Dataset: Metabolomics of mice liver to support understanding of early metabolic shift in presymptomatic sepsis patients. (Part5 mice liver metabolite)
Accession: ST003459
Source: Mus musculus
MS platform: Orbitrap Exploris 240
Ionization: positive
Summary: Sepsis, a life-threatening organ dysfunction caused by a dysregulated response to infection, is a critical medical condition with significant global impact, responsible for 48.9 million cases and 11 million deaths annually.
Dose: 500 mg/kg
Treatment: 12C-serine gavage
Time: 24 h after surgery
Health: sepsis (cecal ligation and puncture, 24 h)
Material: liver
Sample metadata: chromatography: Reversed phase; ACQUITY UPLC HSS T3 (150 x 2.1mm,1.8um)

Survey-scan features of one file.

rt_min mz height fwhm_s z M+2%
5.03 253.505 4.6e5 2 3 -
5.03 406.712 9.8e4 3 - -
5.04 257.113 9.7e4 3 - -
5.04 359.240 7.7e4 4 - -
5.05 138.043 5.4e5 3 - -
5.05 599.091 4.8e5 3 1 43
5.05 310.176 4.8e5 8 1 -
5.05 369.013 3.5e5 3 - -
5.05 313.125 2.5e5 3 - -
5.05 444.230 2.4e5 3 2 -
5.05 84.044 2.0e5 127 - -
5.05 276.144 1.6e5 3 - -
5.05 159.013 1.0e5 114 - -
5.05 159.028 9.4e4 4 - -
5.05 514.943 8.1e4 2 - -
5.05 368.193 7.6e4 3 - -
5.06 274.176 1.2e5 4 - -
5.07 442.769 2.6e5 3 2 -
5.07 417.246 9.2e4 3 - -
5.08 97.076 2.8e5 47 - -
5.08 348.036 1.4e5 3 - -
5.08 201.123 1.2e5 3 - -
5.09 314.091 5.6e5 3 2 -
5.09 245.100 4.5e5 22 1 -
5.09 627.175 1.9e5 3 - -
5.09 149.081 7.4e4 36 - -
5.11 222.079 5.3e5 3 - -
5.11 288.203 4.2e5 3 - -
5.11 411.235 3.7e5 3 - -
5.11 205.053 1.6e5 3 - -
5.11 269.113 1.0e5 3 - -
5.12 189.123 2.4e5 3 - -
5.12 490.599 2.0e5 3 3 -
5.12 284.099 1.8e5 3 - -
5.12 152.057 1.5e5 3 - -
5.12 246.206 9.5e4 3 - -
5.13 86.096 3.7e5 4 - -
5.13 401.214 2.2e5 3 - -
5.13 284.124 1.0e5 3 - -
5.13 302.135 9.6e4 3 - -
